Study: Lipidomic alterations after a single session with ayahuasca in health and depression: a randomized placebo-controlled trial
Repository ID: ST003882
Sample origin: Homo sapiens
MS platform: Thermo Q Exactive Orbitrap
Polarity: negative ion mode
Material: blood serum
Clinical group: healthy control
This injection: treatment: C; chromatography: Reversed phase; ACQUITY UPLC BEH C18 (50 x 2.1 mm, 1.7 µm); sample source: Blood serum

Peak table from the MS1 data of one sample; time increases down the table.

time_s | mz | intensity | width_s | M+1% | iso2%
763 | 302.999 | 1.7e5 | 12 | - | -
764 | 198.114 | 3.2e5 | 99 | - | -
764 | 687.572 | 3.1e5 | 33 | - | -
764 | 379.251 | 2.7e5 | 9 | - | -
764 | 392.156 | 2.5e5 | 33 | - | -
764 | 443.228 | 2.3e5 | 13 | - | -
764 | 523.021 | 2.1e5 | 14 | - | -
764 | 313.275 | 1.9e5 | 7 | - | -
764 | 153.023 | 2.0e5 | 4 | - | -
764 | 469.158 | 1.9e5 | 15 | - | -
764 | 234.976 | 1.6e5 | 14 | - | -
764 | 459.970 | 1.6e5 | 5 | - | -
765 | 436.182 | 2.4e5 | 25 | - | -
765 | 267.124 | 2.0e5 | 4 | - | -
765 | 126.905 | 1.8e5 | 23 | - | -
765 | 277.129 | 1.7e5 | 5 | - | -
766 | 438.198 | 2.1e5 | 8 | - | -
767 | 410.162 | 3.7e5 | 31 | - | -
767 | 492.245 | 2.9e5 | 15 | - | -
767 | 291.145 | 2.1e5 | 9 | - | -
767 | 455.205 | 1.9e5 | 8 | - | -
767 | 425.364 | 1.5e5 | 8 | - | -
767 | 411.215 | 1.4e5 | 6 | - | -
768 | 127.076 | 3.4e5 | 89 | - | -
768 | 353.306 | 1.7e5 | 9 | - | -
768 | 371.280 | 1.6e5 | 4 | - | -
768 | 359.244 | 1.5e5 | 3 | - | -
769 | 365.137 | 4.7e5 | 87 | - | -
769 | 536.271 | 2.5e5 | 25 | - | -
769 | 311.150 | 2.4e5 | 23 | - | -
769 | 327.218 | 2.2e5 | 10 | - | -
769 | 130.992 | 1.9e5 | 8 | - | -
769 | 323.169 | 1.9e5 | 6 | - | -
769 | 467.374 | 1.8e5 | 12 | - | -
769 | 480.245 | 1.8e5 | 9 | - | -
769 | 531.317 | 1.8e5 | 4 | - | -
769 | 461.276 | 1.8e5 | 3 | - | -
769 | 182.950 | 1.5e5 | 5 | - | -
769 | 260.946 | 3.0e5 | 18 | - | -
769 | 509.252 | 2.4e5 | 28 | - | -
769 | 511.330 | 2.1e5 | 12 | - | -
769 | 357.228 | 2.1e5 | 33 | - | -
769 | 425.195 | 1.9e5 | 19 | - | -
769 | 150.002 | 1.8e5 | 6 | - | -
769 | 281.037 | 1.6e5 | 6 | - | -
770 | 396.146 | 3.8e5 | 41 | - | -
770 | 437.195 | 2.8e5 | 53 | - | -
770 | 379.198 | 2.2e5 | 10 | - | -
771 | 325.142 | 2.6e5 | 52 | - | -
771 | 243.197 | 2.2e5 | 9 | - | -
771 | 449.195 | 1.8e5 | 5 | - | -
771 | 418.215 | 1.7e5 | 4 | - | -
771 | 204.026 | 1.5e5 | 7 | - | -
771 | 424.179 | 2.2e5 | 26 | - | -
771 | 508.240 | 2.0e5 | 20 | - | -
771 | 320.110 | 1.6e5 | 7 | - | -
772 | 149.061 | 1.8e5 | 4 | - | -
772 | 381.205 | 1.8e5 | 13 | - | -
772 | 314.169 | 1.6e5 | 12 | - | -
773 | 339.121 | 1.7e5 | 14 | - | -
773 | 207.066 | 1.5e5 | 6 | - | -
774 | 387.166 | 1.7e5 | 4 | - | -
774 | 323.127 | 2.7e5 | 30 | - | -
774 | 279.100 | 2.7e5 | 48 | - | -
774 | 325.106 | 2.4e5 | 34 | - | -
774 | 351.158 | 2.4e5 | 30 | - | -
774 | 357.156 | 1.8e5 | 7 | - | -
774 | 525.247 | 1.6e5 | 7 | - | -
775 | 457.245 | 2.2e5 | 7 | - | -
775 | 337.106 | 2.1e5 | 14 | - | -
775 | 179.956 | 2.1e5 | 12 | - | -
775 | 383.317 | 2.0e5 | 6 | - | -
775 | 367.134 | 1.8e5 | 7 | - | -
775 | 363.122 | 1.7e5 | 11 | - | -
775 | 197.118 | 1.6e5 | 6 | - | -
775 | 531.317 | 1.5e5 | 6 | - | -
776 | 451.211 | 4.0e5 | 52 | - | -
776 | 334.970 | 2.9e5 | 19 | - | -
776 | 293.080 | 2.5e5 | 32 | - | -
776 | 319.176 | 2.4e5 | 12 | - | -
776 | 279.233 | 2.0e5 | 9 | - | -
776 | 253.085 | 1.9e5 | 14 | - | -
776 | 363.158 | 1.8e5 | 6 | - | -
777 | 375.239 | 2.3e5 | 10 | - | -
777 | 311.150 | 1.6e5 | 5 | - | -
777 | 409.163 | 4.0e5 | 42 | - | -
777 | 309.111 | 3.5e5 | 76 | - | -
777 | 355.112 | 2.4e5 | 4 | - | -
777 | 455.205 | 2.2e5 | 4 | - | -
778 | 307.095 | 4.3e5 | 61 | - | -
778 | 222.952 | 4.1e5 | 29 | - | -
778 | 367.153 | 3.7e5 | 102 | - | -
778 | 381.168 | 3.1e5 | 44 | - | -
778 | 203.093 | 2.4e5 | 26 | - | -
778 | 425.159 | 2.0e5 | 12 | - | -
778 | 459.327 | 1.9e5 | 6 | - | -
778 | 233.103 | 1.9e5 | 8 | - | -
779 | 465.190 | 2.5e5 | 6 | - | -
779 | 157.908 | 2.2e5 | 9 | - | -
779 | 155.911 | 2.2e5 | 15 | - | -
779 | 380.157 | 2.1e5 | 10 | - | -
779 | 141.023 | 2.1e5 | 14 | - | -
779 | 439.174 | 1.7e5 | 7 | - | -
779 | 361.989 | 1.6e5 | 17 | - | -
779 | 341.137 | 3.7e5 | 19 | - | -
779 | 356.171 | 2.0e5 | 6 | - | -
779 | 214.153 | 2.0e5 | 10 | - | -
779 | 517.301 | 1.7e5 | 28 | - | -
779 | 495.442 | 1.6e5 | 12 | - | -
779 | 340.294 | 1.6e5 | 7 | - | -
779 | 473.239 | 1.4e5 | 5 | - | -
780 | 335.127 | 3.3e5 | 38 | - | -
780 | 230.915 | 2.8e5 | 12 | - | -
780 | 200.905 | 2.5e5 | 14 | - | -
780 | 667.600 | 2.4e5 | 8 | - | -
780 | 293.116 | 2.3e5 | 19 | - | -
780 | 478.229 | 2.1e5 | 19 | - | -
780 | 385.260 | 1.7e5 | 12 | - | -
780 | 355.249 | 1.6e5 | 6 | - | -
780 | 377.173 | 1.6e5 | 8 | - | -
780 | 165.067 | 1.5e5 | 4 | - | -
780 | 389.290 | 1.2e5 | 5 | - | -
781 | 383.143 | 4.6e5 | 12 | - | -
781 | 173.886 | 3.6e5 | 18 | - | -
781 | 108.996 | 3.3e5 | 82 | - | -
781 | 519.149 | 2.6e5 | 42 | - | -
781 | 381.132 | 2.6e5 | 32 | - | -
781 | 407.148 | 2.6e5 | 13 | - | -
781 | 395.184 | 2.5e5 | 32 | - | -
781 | 259.082 | 2.2e5 | 22 | - | -
781 | 297.135 | 1.5e5 | 6 | - | -
782 | 351.122 | 3.5e5 | 46 | - | -
782 | 144.870 | 3.1e5 | 14 | - | -
782 | 467.206 | 3.1e5 | 37 | - | -
782 | 206.975 | 3.0e5 | 20 | - | -
782 | 295.095 | 3.0e5 | 60 | - | -
782 | 643.555 | 2.9e5 | 35 | - | -
782 | 146.867 | 2.5e5 | 14 | - | -
782 | 328.168 | 2.1e5 | 20 | - | -
782 | 357.132 | 2.1e5 | 22 | - | -
782 | 491.244 | 1.6e5 | 6 | - | -
782 | 253.108 | 1.6e5 | 8 | - | -
782 | 173.004 | 4.4e5 | 25 | - | -
782 | 369.128 | 4.2e5 | 113 | - | -
782 | 255.088 | 3.2e5 | 23 | - | -
782 | 337.142 | 3.0e5 | 69 | - | -
782 | 397.162 | 2.8e5 | 35 | - | -
782 | 453.226 | 2.2e5 | 5 | - | -
782 | 287.223 | 1.7e5 | 6 | - | -
782 | 313.275 | 1.6e5 | 6 | - | -
782 | 301.078 | 1.5e5 | 3 | - | -
783 | 415.174 | 1.8e5 | 14 | - | -
783 | 438.198 | 1.7e5 | 5 | - | -
783 | 399.179 | 1.6e5 | 6 | - | -
784 | 187.134 | 2.7e5 | 16 | - | -
784 | 135.045 | 2.3e5 | 18 | - | -
784 | 200.174 | 2.1e5 | 8 | - | -
784 | 175.001 | 1.9e5 | 9 | - | -
784 | 487.290 | 1.8e5 | 11 | - | -
784 | 197.930 | 3.6e5 | 27 | - | -
784 | 349.142 | 3.0e5 | 82 | - | -
784 | 317.124 | 2.1e5 | 19 | - | -
784 | 275.114 | 2.1e5 | 15 | - | -
784 | 561.288 | 1.8e5 | 8 | - | -
784 | 341.223 | 1.6e5 | 9 | - | -
784 | 320.110 | 1.6e5 | 4 | - | -
785 | 227.093 | 4.0e5 | 118 | - | -
785 | 159.103 | 2.1e5 | 22 | - | -
785 | 455.205 | 1.8e5 | 4 | - | -
786 | 323.021 | 3.8e5 | 16 | - | -
786 | 687.572 | 2.2e5 | 14 | - | -
786 | 327.218 | 2.1e5 | 8 | - | -
786 | 439.210 | 2.0e5 | 16 | - | -
786 | 409.332 | 1.9e5 | 8 | - | -
786 | 295.820 | 1.5e5 | 5 | - | -
787 | 618.299 | 3.3e5 | 15 | 56 | -
787 | 489.248 | 2.7e5 | 14 | - | -
787 | 126.092 | 2.0e5 | 7 | - | -
787 | 369.168 | 1.9e5 | 7 | - | -
787 | 508.240 | 1.6e5 | 4 | - | -
787 | 425.054 | 2.6e5 | 12 | - | -
788 | 323.220 | 2.8e5 | 4 | - | -
788 | 387.166 | 2.1e5 | 4 | - | -
788 | 459.224 | 2.0e5 | 5 | - | -
788 | 116.921 | 2.0e5 | 7 | - | -
788 | 419.240 | 1.8e5 | 5 | - | -
788 | 229.072 | 1.6e5 | 19 | - | -
788 | 447.223 | 1.5e5 | 6 | - | -
789 | 231.087 | 3.1e5 | 113 | - | -
789 | 130.992 | 3.0e5 | 11 | - | -
789 | 139.076 | 2.1e5 | 11 | - | -
789 | 375.239 | 2.0e5 | 6 | - | -
789 | 475.175 | 2.0e5 | 6 | - | -
789 | 503.286 | 1.9e5 | 8 | - | -
789 | 445.257 | 1.8e5 | 7 | - | -
789 | 100.934 | 3.9e5 | 61 | - | -
789 | 125.043 | 3.0e5 | 16 | - | -
789 | 670.574 | 2.0e5 | 11 | - | -
789 | 131.071 | 1.7e5 | 12 | - | -
790 | 204.994 | 4.6e5 | 25 | - | -
